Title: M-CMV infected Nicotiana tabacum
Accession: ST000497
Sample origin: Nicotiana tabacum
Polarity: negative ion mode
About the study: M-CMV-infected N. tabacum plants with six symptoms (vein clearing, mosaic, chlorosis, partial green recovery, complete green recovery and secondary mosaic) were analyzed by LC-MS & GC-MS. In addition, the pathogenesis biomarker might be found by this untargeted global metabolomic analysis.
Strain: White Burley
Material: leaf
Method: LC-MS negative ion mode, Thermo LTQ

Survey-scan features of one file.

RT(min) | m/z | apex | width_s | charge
0.56 | 191.0 | 1.6e5 | 2 | 1
0.56 | 173.0 | 2.5e4 | 2 | 1
0.59 | 266.8 | 6.1e4 | 3 | -
0.59 | 259.1 | 1.6e4 | 3 | -
0.59 | 203.0 | 1.3e4 | 3 | -
0.59 | 133.0 | 3.3e6 | 3 | 1
0.59 | 194.9 | 2.8e5 | 3 | 1
0.59 | 230.9 | 1.0e5 | 3 | -
0.59 | 275.0 | 7.2e4 | 3 | 1
0.59 | 115.2 | 6.2e4 | 3 | -
0.59 | 117.2 | 4.5e4 | 3 | 1
0.59 | 103.1 | 4.3e4 | 3 | -
0.59 | 91.2 | 2.6e4 | 2 | -
0.60 | 145.0 | 4.1e4 | 2 | -
0.60 | 274.1 | 2.6e4 | 3 | -
0.60 | 357.0 | 1.4e4 | 3 | -
0.61 | 230.0 | 1.4e4 | 1 | -
0.61 | 244.1 | 1.3e4 | 1 | -
0.61 | 207.0 | 1.1e4 | 3 | -
0.61 | 351.1 | 7.5e3 | 2 | -
0.62 | 146.0 | 1.7e5 | 2 | 1
0.62 | 132.1 | 1.5e5 | 2 | -
0.62 | 277.1 | 1.8e4 | 3 | -
0.62 | 289.0 | 1.4e4 | 2 | 1
0.62 | 325.0 | 1.2e4 | 2 | -
0.62 | 266.1 | 1.1e4 | 3 | -
0.62 | 307.0 | 9.3e3 | 3 | -
0.62 | 342.9 | 8.8e3 | 3 | -
0.62 | 233.0 | 8.5e3 | 3 | -
0.62 | 400.8 | 8.1e3 | 3 | -
0.62 | 191.0 | 5.1e5 | 3 | 1
0.62 | 96.9 | 5.0e5 | 3 | -
0.62 | 135.0 | 4.5e5 | 3 | 1
0.62 | 98.9 | 1.7e5 | 2 | -
0.62 | 81.0 | 8.8e4 | 2 | -
0.62 | 208.9 | 7.7e4 | 2 | 1
0.62 | 226.9 | 5.3e4 | 3 | 1
0.62 | 171.0 | 2.6e4 | 2 | -
0.62 | 83.0 | 2.6e4 | 2 | -
0.62 | 327.0 | 2.5e4 | 2 | -
0.62 | 229.0 | 2.2e4 | 2 | -
0.62 | 383.0 | 2.0e4 | 1 | 1
0.62 | 173.0 | 1.5e4 | 2 | 1
0.62 | 271.0 | 1.1e4 | 2 | 1
0.62 | 269.0 | 1.1e4 | 2 | -
0.62 | 182.1 | 8.5e3 | 2 | -
0.62 | 175.1 | 6.5e3 | 2 | -
0.62 | 303.0 | 6.4e3 | 3 | -
0.62 | 384.9 | 6.3e3 | 3 | 1
0.63 | 108.9 | 3.2e4 | 2 | -
0.63 | 110.9 | 2.8e4 | 1 | -
0.63 | 105.1 | 2.2e4 | 3 | -
0.63 | 283.0 | 9.7e3 | 3 | -
0.63 | 284.8 | 7.7e3 | 2 | -
0.63 | 220.1 | 6.7e3 | 3 | -
0.63 | 141.0 | 5.9e3 | 1 | -
0.64 | 252.9 | 1.7e4 | 3 | -
0.64 | 308.9 | 9.3e3 | 2 | -
0.64 | 264.9 | 8.0e3 | 3 | -
0.64 | 247.0 | 7.5e3 | 3 | -
0.64 | 349.0 | 5.8e3 | 5 | -
0.64 | 236.0 | 3.0e4 | 2 | -
0.64 | 234.8 | 2.3e4 | 2 | -
0.64 | 137.9 | 2.0e4 | 2 | 1
0.64 | 236.9 | 1.8e4 | 2 | -
0.64 | 292.1 | 1.5e4 | 2 | -
0.64 | 254.0 | 1.2e4 | 3 | -
0.64 | 336.8 | 1.1e4 | 2 | -
0.64 | 237.9 | 8.4e3 | 2 | -
0.64 | 198.0 | 7.7e3 | 3 | -
0.64 | 317.1 | 7.3e3 | 4 | -
0.64 | 309.9 | 7.2e3 | 2 | -
0.64 | 291.0 | 7.1e3 | 4 | -
0.64 | 310.8 | 7.0e3 | 3 | -
0.64 | 205.0 | 6.1e3 | 3 | -
0.64 | 337.9 | 6.1e3 | 3 | -
0.64 | 474.8 | 5.7e3 | 1 | -
0.65 | 124.0 | 1.6e5 | 3 | 1
0.65 | 161.0 | 8.5e4 | 10 | -
0.65 | 162.9 | 8.3e4 | 2 | 1
0.65 | 161.9 | 7.0e4 | 2 | -
0.65 | 262.9 | 1.9e4 | 2 | -
0.65 | 261.8 | 1.8e4 | 2 | -
0.65 | 360.8 | 1.6e4 | 2 | -
0.65 | 108.0 | 1.3e4 | 2 | -
0.65 | 219.0 | 8.0e3 | 7 | -
0.65 | 361.8 | 7.2e3 | 2 | -
0.66 | 131.1 | 2.4e4 | 4 | -
0.66 | 245.0 | 1.5e4 | 4 | -
0.66 | 246.0 | 9.2e3 | 3 | -
0.66 | 218.1 | 6.0e3 | 4 | -
0.67 | 145.1 | 9.0e4 | 3 | -
0.67 | 249.2 | 7.6e4 | 2 | 1
0.67 | 118.1 | 4.4e4 | 2 | -
0.67 | 286.1 | 1.6e4 | 2 | -
0.67 | 322.1 | 1.4e4 | 2 | -
0.67 | 378.0 | 1.2e4 | 3 | -
0.67 | 318.1 | 1.1e4 | 3 | 1
0.67 | 104.1 | 9.6e3 | 5 | -
0.67 | 268.0 | 9.1e3 | 3 | -
0.67 | 285.1 | 8.6e3 | 3 | -
0.67 | 284.1 | 6.1e3 | 5 | -
0.67 | 449.0 | 6.0e3 | 5 | -
0.67 | 186.1 | 4.5e5 | 3 | 1
0.67 | 232.1 | 6.9e4 | 3 | 1
0.67 | 332.1 | 5.5e4 | 2 | 1
0.67 | 149.1 | 3.3e4 | 3 | 1
0.67 | 372.2 | 3.3e4 | 2 | -
0.67 | 325.1 | 3.1e4 | 2 | 1
0.67 | 305.2 | 2.5e4 | 2 | 1
0.67 | 404.0 | 2.2e4 | 3 | 1
0.67 | 298.2 | 1.8e4 | 2 | -
0.67 | 102.1 | 1.7e4 | 4 | -
0.67 | 411.1 | 1.7e4 | 2 | 1
0.67 | 248.1 | 9.5e3 | 3 | -
0.67 | 129.1 | 9.4e3 | 10 | -
0.67 | 410.1 | 9.1e3 | 3 | -
0.67 | 381.0 | 8.2e3 | 3 | -
0.67 | 183.2 | 7.7e3 | 3 | -
0.67 | 239.0 | 7.0e3 | 6 | -
0.67 | 304.4 | 6.8e3 | 2 | -
0.67 | 324.3 | 5.9e3 | 3 | -
0.67 | 329.1 | 5.9e3 | 3 | -
0.67 | 336.0 | 5.9e3 | 4 | -
0.67 | 379.0 | 5.8e3 | 3 | -
0.68 | 185.2 | 1.8e5 | 2 | -
0.68 | 366.1 | 1.1e5 | 2 | 1
0.68 | 222.1 | 8.8e4 | 3 | 1
0.68 | 373.1 | 7.8e4 | 2 | 1
0.68 | 224.2 | 4.0e4 | 3 | -
0.68 | 367.1 | 3.5e4 | 3 | -
0.68 | 167.2 | 1.9e4 | 3 | -
0.68 | 231.1 | 1.6e4 | 2 | -
0.68 | 221.1 | 1.4e4 | 3 | -
0.68 | 168.2 | 9.7e3 | 3 | 1
0.68 | 166.2 | 9.0e3 | 7 | -
0.68 | 403.0 | 8.9e3 | 3 | -
0.68 | 148.2 | 6.2e3 | 4 | -
0.68 | 342.1 | 6.0e3 | 3 | -
0.69 | 179.1 | 7.8e5 | 3 | 1
0.69 | 215.1 | 1.4e5 | 2 | 1
0.69 | 225.1 | 6.8e4 | 3 | 1
0.69 | 359.0 | 5.9e4 | 3 | 1
0.69 | 217.0 | 4.9e4 | 2 | -
0.69 | 119.1 | 2.9e4 | 6 | -
0.69 | 365.2 | 2.4e4 | 3 | -
0.69 | 371.0 | 2.2e4 | 3 | -
0.69 | 143.1 | 2.2e4 | 3 | -
0.69 | 341.1 | 1.4e4 | 3 | -
0.69 | 242.0 | 7.0e4 | 4 | 1
0.69 | 89.1 | 4.3e4 | 6 | -
0.69 | 397.0 | 1.8e4 | 3 | -
0.69 | 101.1 | 1.3e4 | 8 | -
0.69 | 151.2 | 8.7e3 | 3 | -
0.69 | 88.1 | 7.1e3 | 5 | -
0.69 | 388.0 | 6.6e3 | 3 | -
0.69 | 491.1 | 6.5e3 | 1 | -
0.69 | 469.1 | 5.8e3 | 3 | -
0.70 | 133.1 | 6.7e4 | 6 | -
0.70 | 87.0 | 2.2e4 | 4 | -
0.70 | 278.9 | 1.8e4 | 4 | -
0.70 | 315.0 | 1.4e4 | 4 | -
0.70 | 207.9 | 1.1e4 | 2 | -
0.71 | 364.1 | 2.3e4 | 2 | -
0.71 | 175.1 | 1.4e4 | 2 | 1
0.71 | 337.2 | 9.4e3 | 2 | 1
0.71 | 121.0 | 7.2e3 | 24 | -
0.72 | 103.1 | 1.4e4 | 4 | -
0.72 | 261.0 | 1.1e4 | 7 | 1
0.72 | 368.1 | 1.1e4 | 4 | -
0.72 | 128.1 | 6.8e3 | 2 | -
0.73 | 355.1 | 9.2e3 | 3 | -
0.73 | 134.1 | 6.1e3 | 6 | -
0.73 | 189.1 | 6.1e3 | 4 | -
0.74 | 114.1 | 5.8e4 | 2 | -
0.74 | 260.1 | 6.4e3 | 3 | -
0.74 | 172.1 | 6.2e3 | 3 | -
0.75 | 90.3 | 7.9e3 | 9 | -
0.75 | 258.9 | 7.0e3 | 3 | -
0.76 | 415.2 | 1.2e5 | 3 | 1
0.76 | 453.2 | 2.3e4 | 2 | 1
0.76 | 437.2 | 1.4e4 | 3 | 1
0.76 | 461.1 | 1.0e4 | 3 | 1
0.76 | 253.1 | 5.4e4 | 2 | 1
0.76 | 160.2 | 4.7e4 | 3 | -
0.76 | 275.1 | 6.3e3 | 3 | -
0.76 | 334.9 | 5.7e3 | 3 | -
0.77 | 159.1 | 7.6e3 | 7 | -
0.78 | 158.1 | 1.6e4 | 2 | -
0.79 | 284.1 | 1.1e4 | 2 | -
0.80 | 188.1 | 3.4e4 | 2 | -
0.82 | 404.2 | 2.8e4 | 3 | 1
0.82 | 721.3 | 2.5e4 | 2 | 1
0.82 | 379.3 | 1.2e4 | 3 | -
0.83 | 341.2 | 7.9e5 | 3 | 1
0.83 | 683.2 | 2.4e5 | 2 | 1
0.83 | 387.1 | 5.8e4 | 3 | 1
0.83 | 705.2 | 3.3e4 | 2 | 1
0.83 | 377.2 | 2.6e4 | 2 | 1
0.83 | 718.9 | 6.0e3 | 2 | 1
0.83 | 729.1 | 5.9e3 | 3 | -
0.84 | 363.1 | 3.0e4 | 3 | 1
0.84 | 422.9 | 1.8e4 | 4 | 1
0.84 | 440.7 | 6.2e3 | 4 | -
0.87 | 116.1 | 1.8e4 | 3 | -
0.88 | 174.0 | 1.3e4 | 2 | -
0.89 | 260.0 | 1.2e4 | 2 | -
0.91 | 265.0 | 5.9e3 | 3 | 1
0.94 | 329.1 | 1.1e4 | 2 | 1
1.01 | 327.2 | 6.4e3 | 2 | 1
1.02 | 395.0 | 1.3e4 | 2 | 1
1.07 | 151.0 | 3.6e5 | 2 | 1
1.07 | 208.9 | 2.0e4 | 2 | 1
1.07 | 343.0 | 1.3e4 | 2 | 1
1.07 | 196.9 | 5.7e3 | 2 | 1
1.11 | 279.1 | 8.0e3 | 2 | 1
1.14 | 122.0 | 6.4e3 | 3 | -
1.15 | 330.1 | 1.0e4 | 2 | 1
1.17 | 246.9 | 7.7e4 | 2 | 1
1.17 | 161.0 | 2.7e4 | 2 | 1
1.17 | 203.1 | 1.7e4 | 2 | 1
1.17 | 123.1 | 1.7e4 | 2 | -
1.18 | 218.0 | 2.7e5 | 2 | 1
1.18 | 309.1 | 1.4e4 | 2 | 1
1.19 | 180.1 | 8.8e3 | 5 | -
1.21 | 168.0 | 2.8e4 | 2 | 1
1.24 | 150.1 | 6.2e3 | 5 | -
1.27 | 243.9 | 3.8e4 | 2 | 1
1.29 | 297.1 | 1.1e4 | 2 | 1
1.33 | 500.2 | 3.6e4 | 2 | 1
1.33 | 361.1 | 2.8e4 | 2 | 1
1.33 | 329.0 | 1.2e4 | 2 | 1
1.33 | 180.0 | 7.0e3 | 2 | -
1.37 | 243.0 | 3.0e5 | 2 | 1
1.37 | 487.0 | 2.7e4 | 2 | -
1.37 | 111.0 | 2.0e4 | 2 | -
1.37 | 288.9 | 1.7e4 | 2 | 1
1.37 | 283.2 | 9.6e3 | 2 | 1
1.38 | 279.1 | 4.6e4 | 2 | 1
1.38 | 306.0 | 2.5e4 | 2 | 1
1.38 | 377.0 | 1.9e4 | 2 | 1
1.38 | 281.0 | 1.5e4 | 2 | 1
1.39 | 133.0 | 5.5e5 | 2 | 1
1.39 | 191.0 | 9.6e3 | 3 | -
1.40 | 130.2 | 2.9e4 | 2 | 1
1.41 | 341.1 | 7.6e3 | 2 | 1
1.43 | 218.1 | 9.8e4 | 2 | 1
1.43 | 237.0 | 1.3e4 | 3 | 1
1.43 | 234.9 | 6.0e3 | 2 | -
1.44 | 293.1 | 6.5e3 | 2 | -
1.45 | 243.0 | 1.0e5 | 2 | 1
1.45 | 346.0 | 2.3e4 | 2 | 1
1.46 | 166.1 | 7.8e3 | 3 | -
1.47 | 216.0 | 1.3e4 | 2 | 1
1.51 | 245.1 | 5.9e3 | 2 | 1
1.52 | 228.1 | 1.2e4 | 2 | 1
1.53 | 91.0 | 4.2e4 | 103 | -
1.57 | 385.1 | 6.8e4 | 2 | 1
1.57 | 223.0 | 1.3e4 | 1 | 1
1.57 | 419.1 | 6.7e3 | 1 | 1
1.59 | 207.0 | 1.0e4 | 2 | -
1.60 | 134.0 | 1.9e5 | 2 | 1
1.60 | 197.0 | 2.1e4 | 2 | 1
1.60 | 293.1 | 2.1e4 | 2 | 1
1.60 | 170.0 | 8.5e3 | 2 | -
1.60 | 180.0 | 7.4e3 | 2 | -
1.60 | 353.1 | 7.1e3 | 3 | 1
1.61 | 260.9 | 2.2e4 | 2 | 1
1.62 | 232.2 | 1.5e4 | 2 | 1
1.62 | 282.1 | 1.3e4 | 2 | -
1.65 | 446.2 | 5.8e3 | 2 | 1
1.66 | 293.1 | 1.7e4 | 2 | 1
1.68 | 309.1 | 6.2e3 | 2 | 1
1.71 | 330.1 | 2.3e4 | 2 | 1
1.72 | 136.0 | 1.0e4 | 3 | -
1.75 | 187.0 | 9.8e3 | 3 | 1
1.76 | 372.1 | 1.1e4 | 2 | 1
1.76 | 339.1 | 7.5e3 | 2 | 1
1.81 | 307.1 | 1.2e4 | 2 | 1
1.81 | 251.1 | 1.0e4 | 2 | 1
1.81 | 504.2 | 1.1e4 | 2 | 1
1.81 | 287.0 | 7.4e3 | 2 | 1
1.87 | 354.9 | 1.3e4 | 2 | 1
1.88 | 504.2 | 8.0e3 | 2 | 1
1.91 | 102.0 | 5.9e3 | 221 | -
1.91 | 172.1 | 1.4e5 | 2 | 1
1.91 | 171.2 | 9.9e4 | 2 | -
1.91 | 114.0 | 6.6e3 | 153 | -
1.92 | 170.2 | 5.3e4 | 2 | -
1.92 | 169.2 | 1.8e4 | 2 | -
1.92 | 307.2 | 5.8e3 | 2 | 1
1.94 | 337.1 | 3.2e4 | 2 | 1
1.94 | 353.1 | 6.3e3 | 2 | 1
1.95 | 164.1 | 6.2e4 | 2 | -
1.97 | 515.2 | 6.0e3 | 3 | 1
1.98 | 327.1 | 5.6e3 | 3 | 1
2.15 | 367.2 | 7.7e3 | 2 | 1
2.16 | 417.1 | 1.9e5 | 2 | 1
2.16 | 254.0 | 2.5e4 | 2 | -
2.16 | 625.8 | 1.6e4 | 1 | 1
2.16 | 664.4 | 7.6e3 | 2 | 1
2.17 | 208.1 | 1.1e6 | 2 | 1
2.17 | 207.1 | 9.0e4 | 2 | -
2.17 | 416.3 | 4.8e4 | 3 | -
2.17 | 648.4 | 2.0e4 | 2 | 1
2.17 | 415.5 | 1.5e4 | 2 | -
2.17 | 439.4 | 1.1e4 | 2 | 1
2.19 | 203.0 | 4.4e4 | 2 | 1
2.26 | 351.2 | 1.0e4 | 2 | 1
2.27 | 307.2 | 6.7e3 | 3 | 1
2.29 | 337.1 | 7.7e3 | 2 | 1
2.34 | 279.2 | 1.6e4 | 2 | 1
2.34 | 268.1 | 1.2e4 | 2 | 1
2.35 | 349.2 | 6.6e3 | 2 | -
2.40 | 368.0 | 5.6e3 | 2 | 1
2.41 | 299.1 | 1.4e4 | 2 | 1
2.43 | 337.2 | 1.8e4 | 2 | 1
2.46 | 421.1 | 7.7e3 | 2 | 1
2.50 | 351.1 | 7.1e4 | 2 | 1
2.50 | 349.1 | 2.1e4 | 2 | 1
2.57 | 467.2 | 2.6e4 | 2 | 1
2.57 | 126.1 | 1.9e4 | 2 | -
2.60 | 405.1 | 5.7e3 | 2 | 1
2.63 | 371.1 | 1.3e4 | 2 | 1
2.68 | 319.1 | 2.1e4 | 1 | 1
2.68 | 467.2 | 7.3e3 | 2 | 1
2.73 | 481.2 | 8.4e3 | 7 | 1
2.74 | 450.2 | 5.7e3 | 3 | 1
2.78 | 472.3 | 2.2e4 | 3 | 1
2.78 | 449.2 | 7.1e3 | 4 | -
2.83 | 203.0 | 7.0e3 | 4 | 1
2.84 | 171.1 | 1.3e4 | 6 | -
2.86 | 435.2 | 1.0e4 | 2 | 1
2.87 | 147.0 | 5.9e3 | 244 | -
2.91 | 686.4 | 4.2e4 | 2 | 1
2.93 | 293.2 | 1.1e4 | 2 | 1
2.93 | 198.1 | 1.4e6 | 2 | 1
2.93 | 396.9 | 1.8e5 | 2 | 1
2.93 | 398.9 | 1.0e5 | 2 | 1
2.93 | 401.1 | 5.3e4 | 2 | 1
2.93 | 600.0 | 3.0e4 | 1 | 1
2.93 | 620.2 | 1.4e4 | 2 | 1
2.93 | 243.9 | 1.3e4 | 2 | 1
2.93 | 618.2 | 1.1e4 | 2 | 1
2.93 | 419.1 | 1.1e4 | 2 | 1
2.93 | 602.1 | 1.1e4 | 2 | 1
2.93 | 421.2 | 8.1e3 | 2 | 1
2.93 | 437.2 | 7.0e3 | 2 | 1
2.93 | 622.3 | 6.7e3 | 2 | 1
2.93 | 819.0 | 6.6e3 | 2 | -
2.93 | 634.2 | 6.0e3 | 2 | 1
2.93 | 823.0 | 6.0e3 | 2 | 1
2.93 | 234.1 | 5.8e3 | 2 | -
2.94 | 467.9 | 3.7e4 | 2 | 1
2.94 | 821.0 | 8.7e3 | 2 | 1
2.94 | 282.0 | 8.1e3 | 3 | -
2.95 | 269.1 | 2.2e4 | 2 | 1
2.97 | 702.3 | 3.1e4 | 3 | 1
2.98 | 681.0 | 1.3e4 | 4 | 1
2.99 | 855.3 | 1.1e4 | 2 | 1
3.02 | 716.3 | 6.9e3 | 2 | -
3.03 | 227.1 | 3.7e4 | 2 | 1
3.04 | 215.1 | 9.9e3 | 2 | 1
3.08 | 686.3 | 3.6e4 | 2 | 1
3.08 | 716.4 | 1.2e4 | 2 | 1
3.09 | 702.3 | 1.6e4 | 2 | 1
3.09 | 385.2 | 1.1e4 | 2 | 1
3.13 | 387.2 | 1.1e4 | 2 | 1
3.13 | 225.1 | 9.5e3 | 2 | -
3.13 | 430.9 | 7.1e3 | 2 | 1
3.14 | 869.4 | 6.4e3 | 2 | 1
3.17 | 242.1 | 3.8e5 | 2 | 1
3.17 | 244.0 | 3.3e5 | 2 | 1
3.17 | 484.8 | 3.4e4 | 1 | 1
3.17 | 488.8 | 2.9e4 | 2 | 1
3.17 | 487.9 | 1.5e4 | 1 | -
3.18 | 716.3 | 1.0e4 | 3 | 1
3.18 | 777.8 | 1.0e4 | 3 | 1
3.19 | 226.2 | 1.6e4 | 2 | -
3.19 | 779.8 | 1.2e4 | 3 | -
3.19 | 780.7 | 1.0e4 | 3 | 1
3.20 | 839.3 | 9.3e3 | 2 | 1
3.21 | 229.1 | 6.0e3 | 3 | 1
3.24 | 698.3 | 7.3e4 | 2 | 1
3.25 | 535.3 | 3.9e4 | 3 | 1
3.26 | 731.1 | 8.9e3 | 2 | 1
3.28 | 381.2 | 7.3e3 | 2 | 1
3.33 | 803.1 | 8.8e3 | 2 | 1
3.35 | 821.4 | 1.8e4 | 2 | 1
3.35 | 618.4 | 8.0e3 | 2 | 1
3.37 | 520.9 | 6.2e3 | 3 | 1
3.40 | 625.2 | 6.3e3 | 2 | 1
3.45 | 449.3 | 7.4e4 | 2 | 1
3.45 | 837.3 | 9.4e3 | 2 | 1
3.46 | 411.1 | 6.8e3 | 2 | 1
3.50 | 601.1 | 6.4e3 | 2 | 1
3.51 | 484.2 | 1.8e4 | 2 | 1
3.52 | 625.3 | 4.3e4 | 2 | 1
3.52 | 486.2 | 6.3e3 | 2 | 1
3.54 | 299.2 | 4.0e4 | 2 | 1
